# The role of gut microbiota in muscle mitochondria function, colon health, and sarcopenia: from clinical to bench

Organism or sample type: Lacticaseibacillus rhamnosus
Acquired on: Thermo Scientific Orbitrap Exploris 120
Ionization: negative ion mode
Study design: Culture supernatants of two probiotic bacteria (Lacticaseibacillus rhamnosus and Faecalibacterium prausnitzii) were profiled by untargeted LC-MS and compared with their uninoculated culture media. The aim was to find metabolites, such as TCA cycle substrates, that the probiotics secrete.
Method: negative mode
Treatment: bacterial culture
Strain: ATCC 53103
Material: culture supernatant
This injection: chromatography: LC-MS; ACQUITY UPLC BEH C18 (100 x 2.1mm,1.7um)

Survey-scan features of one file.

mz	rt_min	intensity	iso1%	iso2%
129.0	0.65	1.6e7	-	-
557.3	0.65	4.3e6	23	-
272.1	0.65	2.8e6	-	-
423.1	0.65	2.5e6	-	-
226.1	0.66	1.8e7	11	-
601.3	0.66	6.3e6	33	-
517.3	0.66	2.7e6	-	-
168.1	0.66	2.4e6	-	-
185.1	0.66	1.9e6	-	-
155.1	0.66	1.8e6	-	-
122.0	0.66	1.8e6	-	-
165.1	0.67	8.0e8	10	-
147.0	0.67	7.9e7	10	-
327.1	0.67	1.2e7	14	-
219.1	0.67	8.4e6	14	-
331.1	0.67	3.4e6	19	-
247.1	0.67	2.2e6	-	-
406.2	0.67	1.7e6	-	-
271.1	0.67	1.6e6	-	-
183.1	0.68	9.2e6	-	-
645.3	0.68	5.2e6	31	-
260.1	0.68	4.2e6	19	-
153.1	0.68	4.0e6	-	-
561.3	0.68	2.1e6	31	-
353.1	0.69	1.6e7	19	-
250.0	0.69	2.5e6	-	-
751.4	0.69	1.8e6	35	-
407.1	0.70	3.8e6	23	-
167.1	0.70	3.7e6	-	-
429.2	0.70	2.3e6	22	-
401.2	0.71	5.8e6	24	-
295.1	0.72	3.0e7	14	2
235.1	0.72	1.1e7	10	-
605.3	0.72	3.0e6	32	-
795.4	0.72	1.7e6	37	-
141.0	0.72	1.6e6	-	-
689.4	0.74	7.2e6	35	8
399.1	0.74	6.1e6	22	-
216.1	0.74	2.6e6	-	-
367.2	0.74	2.0e6	37	-
184.1	0.75	1.3e7	-	-
240.1	0.75	3.8e6	14	-
319.1	0.75	2.3e6	19	-
343.1	0.76	8.7e6	19	-
309.1	0.77	9.6e6	13	-
121.0	0.77	3.4e6	9	-
649.4	0.77	3.1e6	29	-
162.1	0.78	6.3e6	-	-
733.4	0.78	5.1e6	38	10
285.1	0.78	4.8e6	15	-
182.1	0.78	2.3e6	-	-
215.1	0.78	2.1e6	-	-
213.1	0.78	1.7e6	-	-
212.1	0.79	4.3e6	-	-
233.1	0.80	1.3e7	-	-
365.1	0.80	1.3e7	16	-
131.1	0.81	3.7e8	6	1
101.1	0.81	1.1e7	4	-
272.1	0.81	6.8e6	17	-
85.1	0.82	5.8e6	-	-
293.1	0.82	5.1e6	-	-
321.1	0.82	2.7e6	-	-
191.0	0.82	2.6e6	-	-
693.4	0.82	2.1e6	32	-
241.1	0.83	6.2e6	-	-
777.4	0.83	3.8e6	38	-
234.1	0.83	3.6e6	-	-
805.4	0.83	2.5e6	43	-
299.1	0.87	2.5e6	-	-
431.2	0.87	2.1e6	26	-
91.1	0.89	3.5e6	-	-
274.1	0.91	4.7e6	16	-
169.1	0.91	2.6e6	-	-
821.4	0.91	1.9e6	36	11
210.1	0.92	1.5e7	10	-
243.1	0.92	4.6e6	-	-
849.4	0.92	2.3e6	38	17
87.0	0.95	2.6e8	4	-
893.5	0.95	1.8e6	52	13
95.0	0.96	5.6e7	1	4
197.0	0.96	3.5e6	-	-
242.0	0.96	3.3e6	-	-
168.1	0.96	3.1e6	-	-
201.0	0.96	1.6e6	-	-
219.1	0.97	2.0e6	-	-
292.1	0.99	2.1e6	-	-
177.0	1.02	2.3e6	-	-
158.0	1.03	4.4e6	19	5
127.1	1.03	2.8e6	-	-
202.1	1.03	2.4e6	-	-
114.1	1.03	2.3e6	-	-
233.1	1.04	5.1e7	12	-
113.0	1.04	7.7e6	-	-
71.0	1.04	5.8e6	5	-
101.0	1.04	2.1e6	6	-
249.1	1.06	7.3e6	-	-
257.1	1.06	5.2e6	12	6
375.1	1.06	1.8e6	14	-
204.1	1.07	1.9e7	11	-
200.1	1.07	7.2e6	-	-
166.1	1.07	6.9e6	-	-
295.1	1.07	1.6e6	-	-
283.1	1.07	1.6e6	-	-
112.0	1.08	2.9e6	-	-
281.1	1.10	8.9e6	12	-
220.1	1.11	1.8e6	-	-
117.1	1.12	1.1e8	5	1
267.1	1.12	5.3e6	11	-
256.1	1.12	2.2e6	-	-
89.0	1.13	8.6e6	-	-
170.0	1.13	7.8e6	6	-
126.0	1.13	5.5e6	-	-
210.1	1.13	4.3e6	10	-
297.1	1.15	3.7e6	13	-
161.0	1.17	1.1e7	-	-
135.0	1.17	2.4e6	-	-
369.1	1.19	1.9e6	14	-
147.0	1.21	7.4e7	6	-
161.0	1.21	1.6e7	7	-
317.1	1.21	8.5e6	12	3
105.0	1.21	7.9e6	4	1
229.0	1.22	1.7e6	-	-
325.1	1.22	1.7e6	12	-
177.0	1.25	4.8e6	6	-
149.0	1.25	4.3e6	-	-
235.1	1.25	1.6e6	-	-
391.1	1.28	2.4e7	18	3
111.0	1.28	2.4e6	-	-
134.0	1.29	1.5e7	-	-
185.0	1.30	6.4e6	-	-
170.0	1.30	2.8e6	-	-
243.1	1.31	1.1e8	10	2
487.1	1.31	6.8e6	17	-
312.1	1.31	4.2e6	13	-
200.1	1.31	3.1e6	-	-
111.0	1.32	6.3e6	-	-
279.0	1.34	6.1e8	10	-
281.0	1.34	1.9e8	10	-
92.9	1.34	3.1e6	-	-
314.1	1.34	1.6e6	-	-
236.1	1.41	1.7e7	13	-
283.1	1.41	9.9e6	15	-
238.0	1.41	6.3e6	-	-
259.1	1.41	3.8e6	-	-
299.1	1.41	3.0e6	-	-
271.1	1.41	2.7e6	-	-
94.9	1.41	1.8e6	-	-
317.1	1.41	1.7e6	-	-
199.0	1.42	6.7e6	-	-
235.0	1.42	3.4e6	-	-
213.0	1.42	3.2e6	-	-
215.0	1.42	2.0e6	-	-
185.0	1.43	2.1e7	8	-
171.0	1.43	3.7e6	-	-
197.0	1.43	2.4e6	-	-
302.1	1.44	2.8e8	10	-
304.1	1.44	9.0e7	12	-
166.0	1.44	1.6e7	4	5
194.0	1.44	2.1e6	-	-
394.1	1.44	1.7e6	24	-
152.0	1.45	1.7e7	3	5
112.1	1.46	1.3e7	-	-
161.0	1.46	1.2e7	8	4
245.1	1.46	1.6e6	-	-
135.0	1.47	2.9e7	5	-
249.1	1.47	9.8e6	10	2
414.1	1.47	4.9e6	16	-
402.1	1.47	4.3e6	16	-
503.2	1.47	2.9e6	23	-
87.0	1.48	5.2e6	-	-
188.1	1.48	3.4e6	-	-
198.1	1.48	1.8e6	-	-
329.1	1.48	1.7e6	-	-
378.1	1.48	1.7e6	24	-
326.1	1.50	7.1e7	12	2
266.1	1.50	4.3e7	10	1
134.0	1.50	3.3e7	-	-
309.1	1.50	1.1e7	11	-
533.2	1.50	7.4e6	24	3
131.1	1.50	2.2e6	-	-
459.2	1.51	9.3e6	20	5
370.1	1.51	1.8e6	14	-
285.1	1.53	8.3e6	11	-
257.1	1.53	4.3e6	-	-
494.1	1.53	2.0e6	24	-
192.1	1.54	5.5e7	11	-
263.1	1.54	1.9e6	-	-
227.0	1.57	9.5e6	9	5
287.1	1.58	2.4e6	-	-
201.1	1.58	2.3e6	-	-
202.1	1.60	1.9e7	9	-
75.0	1.60	5.7e6	2	-
241.1	1.60	3.4e6	-	-
117.0	1.60	2.2e6	-	-
206.1	1.63	1.8e7	11	-
169.1	1.63	1.4e7	8	-
199.1	1.63	4.0e6	-	-
143.0	1.63	1.9e6	-	-
196.1	1.67	5.9e6	-	-
283.1	1.67	3.1e6	14	-
133.1	1.68	5.0e7	-	-
103.0	1.68	2.7e6	5	-
233.1	1.72	1.5e7	12	-
220.1	1.72	3.6e6	-	-
164.1	1.72	1.7e6	-	-
161.0	1.73	1.7e7	8	-
243.1	1.73	4.2e6	13	-
341.1	1.73	2.6e6	27	6
257.1	1.73	2.3e6	-	-
181.1	1.76	5.6e7	-	-
144.0	1.76	3.1e6	-	-
218.1	1.76	3.0e6	10	-
114.1	1.76	2.6e6	-	-
163.0	1.76	2.2e6	-	-
254.1	1.76	1.9e6	-	-
154.0	1.76	1.8e6	-	-
129.0	1.77	1.7e7	-	-
140.0	1.77	3.6e6	-	-
100.0	1.77	2.9e6	-	-
85.0	1.77	1.8e6	-	-
250.1	1.77	1.6e6	-	-
472.2	1.77	1.6e6	23	-
290.1	1.78	4.0e6	13	3
275.1	1.78	2.0e6	14	-
361.1	1.79	3.6e6	25	-
309.1	1.79	2.1e6	-	-
259.1	1.81	6.9e6	10	6
158.1	1.82	3.2e7	8	-
182.0	1.82	7.1e6	-	-
101.0	1.83	5.2e6	4	-
338.1	1.83	3.9e6	14	-
281.1	1.83	1.9e6	9	-
192.0	1.84	3.4e6	8	7
183.1	1.85	9.8e6	-	-
71.0	1.85	3.5e6	-	-
299.1	1.85	3.0e6	16	-
215.0	1.85	2.8e6	-	-
363.1	1.85	1.6e6	-	-
188.1	1.86	5.8e6	8	-
179.1	1.86	5.4e6	6	-
352.2	1.87	5.3e6	15	-
231.1	1.87	3.4e6	14	-
176.0	1.87	2.6e6	-	-
172.1	1.88	4.2e7	8	-
226.1	1.89	2.0e7	10	2
249.1	1.89	5.8e6	-	-
130.1	1.89	4.8e6	-	-
357.1	1.89	3.7e6	13	-
359.1	1.89	2.0e6	17	-
245.1	1.89	1.8e6	-	-
440.1	1.91	2.6e6	21	-
459.1	1.91	2.5e6	21	-
365.1	1.92	1.8e6	-	-
296.1	1.93	4.4e6	13	-
105.0	1.93	1.6e6	-	-
170.1	1.94	1.9e7	7	-
98.0	1.94	8.2e6	-	-
115.0	1.94	4.1e6	-	-
89.0	1.95	4.0e7	4	-
177.0	1.95	2.7e7	7	-
184.1	1.95	3.9e6	8	-
190.1	1.95	3.4e6	-	-
141.0	1.95	2.0e6	-	-
377.1	1.96	5.1e6	4	-
355.1	1.96	3.6e6	14	-
207.1	1.98	6.5e6	10	-
229.2	2.00	6.7e6	11	-
151.0	2.09	8.2e6	6	-
144.1	2.11	3.5e6	8	3
226.1	2.11	2.4e6	-	-
267.1	2.12	2.4e7	20	2
158.1	2.13	2.2e6	-	-
267.1	2.14	4.5e7	11	1
535.2	2.14	7.0e6	23	4
557.1	2.14	1.6e6	23	-
89.0	2.22	1.1e9	-	-
193.1	2.23	1.9e6	-	-
221.0	2.25	4.4e6	-	-
293.0	2.27	2.8e6	-	-
402.1	2.28	4.4e6	13	-
201.0	2.28	4.2e6	-	-
122.0	2.29	2.6e6	-	-
215.1	2.32	2.0e6	-	-
241.1	2.33	1.0e7	-	-
71.0	2.33	3.4e6	-	-
89.0	2.34	2.1e9	3	1
187.0	2.34	1.0e8	6	-
186.0	2.34	2.7e7	-	-
87.0	2.34	6.0e6	-	-
179.1	2.34	2.3e6	-	-
298.1	2.35	2.8e6	15	-
155.0	2.35	1.6e6	-	-
227.1	2.37	4.2e6	-	-
105.0	2.37	4.0e6	-	-
147.1	2.38	3.3e7	6	-
245.1	2.38	1.2e7	8	-
244.1	2.38	3.1e6	-	-
161.0	2.38	1.9e6	-	-
243.1	2.41	3.7e6	-	-
242.1	2.41	3.5e6	-	-
261.1	2.43	2.1e6	13	-
286.2	2.43	1.6e6	12	-
231.1	2.45	5.3e6	13	-
391.2	2.46	3.6e6	23	4
210.1	2.47	2.3e6	10	-
156.1	2.47	2.3e6	-	-
227.1	2.51	1.7e7	11	-
455.2	2.51	4.2e6	22	-
177.0	2.51	4.2e6	8	-
405.2	2.51	2.1e6	18	-
241.1	2.51	2.0e6	-	-
275.1	2.51	1.9e6	-	-
478.2	2.53	2.0e6	22	-
428.1	2.55	1.8e6	19	-
116.0	2.56	5.7e6	-	-
215.1	2.57	3.0e6	14	-
190.1	2.59	2.9e6	-	-
119.0	2.60	1.7e7	-	-
88.0	2.60	3.9e6	-	-
245.1	2.60	2.4e6	29	-
188.1	2.61	8.1e6	-	-
213.1	2.61	6.5e6	10	-
193.0	2.61	3.3e6	-	-
607.3	2.61	3.2e6	37	7
180.1	2.61	1.7e6	-	-
147.0	2.62	2.3e7	9	-
385.2	2.62	4.7e6	15	10
231.1	2.62	4.1e6	10	6
174.1	2.62	3.7e6	10	-
351.1	2.62	2.7e6	20	-
302.2	2.62	2.6e6	14	-
300.1	2.64	1.9e6	-	-
164.1	2.65	2.7e8	12	-
488.3	2.65	6.3e6	22	-
203.1	2.66	7.5e7	12	-
377.2	2.66	4.6e6	18	-
407.2	2.66	2.7e6	-	-
110.0	2.66	2.1e6	-	-
494.3	2.67	1.5e7	23	4
282.1	2.67	1.3e7	11	-
769.3	2.67	5.7e6	35	-
215.1	2.67	3.8e6	-	-
295.1	2.67	2.8e6	-	-
565.2	2.67	2.2e6	-	-
322.1	2.67	2.0e6	-	-
130.1	2.68	3.0e8	6	-
637.4	2.68	2.9e6	36	9
133.1	2.68	2.6e6	-	-
252.1	2.68	2.3e6	25	-
201.1	2.68	2.0e6	16	-
241.1	2.68	1.8e6	-	-
173.0	2.69	3.0e6	-	-
339.2	2.69	2.7e6	-	-
332.2	2.69	2.2e6	-	-
187.1	2.70	1.9e7	-	-
217.1	2.70	1.2e7	-	-
75.0	2.70	7.2e6	3	-
176.1	2.70	5.5e6	-	-
163.1	2.70	3.1e6	-	-
298.1	2.70	1.9e6	-	-
225.1	2.72	8.3e6	11	-
160.1	2.75	1.1e7	21	-
247.1	2.75	2.7e6	-	-
328.0	2.76	3.7e6	-	-
153.0	2.76	2.6e6	-	-
119.0	2.77	3.3e7	4	1
130.1	2.78	1.7e8	7	-
218.1	2.78	4.5e7	10	-
227.1	2.78	5.4e6	-	-
310.2	2.78	5.0e6	14	-
282.1	2.78	2.1e6	-	-
437.2	2.78	1.7e6	19	-
179.1	2.79	6.4e6	-	-
217.1	2.79	3.9e6	-	-
193.0	2.79	3.3e6	7	-
528.3	2.80	2.1e6	28	5
211.1	2.81	1.0e7	11	-
146.0	2.84	1.2e7	-	-
650.4	2.85	2.8e6	36	-
305.0	2.87	6.0e6	10	-
200.1	2.88	2.3e6	-	-
102.0	2.89	2.7e6	-	-
425.2	2.90	4.1e6	20	-
172.1	2.91	5.2e6	-	-
201.1	2.92	4.4e6	-	-
353.2	2.92	1.7e6	35	-
367.1	2.94	4.0e7	14	-
213.1	2.94	3.9e7	12	19
393.2	2.94	3.6e7	17	4
253.1	2.94	2.4e7	13	-
390.2	2.94	1.7e7	18	-
210.1	2.94	1.5e7	-	-
170.0	2.94	1.4e7	9	-
284.1	2.94	1.3e7	13	-
318.2	2.94	1.3e7	11	-
187.1	2.94	1.2e7	-	-
366.1	2.94	1.0e7	-	-
363.2	2.94	7.2e6	-	-
176.1	2.94	5.3e6	-	-
258.1	2.94	5.2e6	10	-
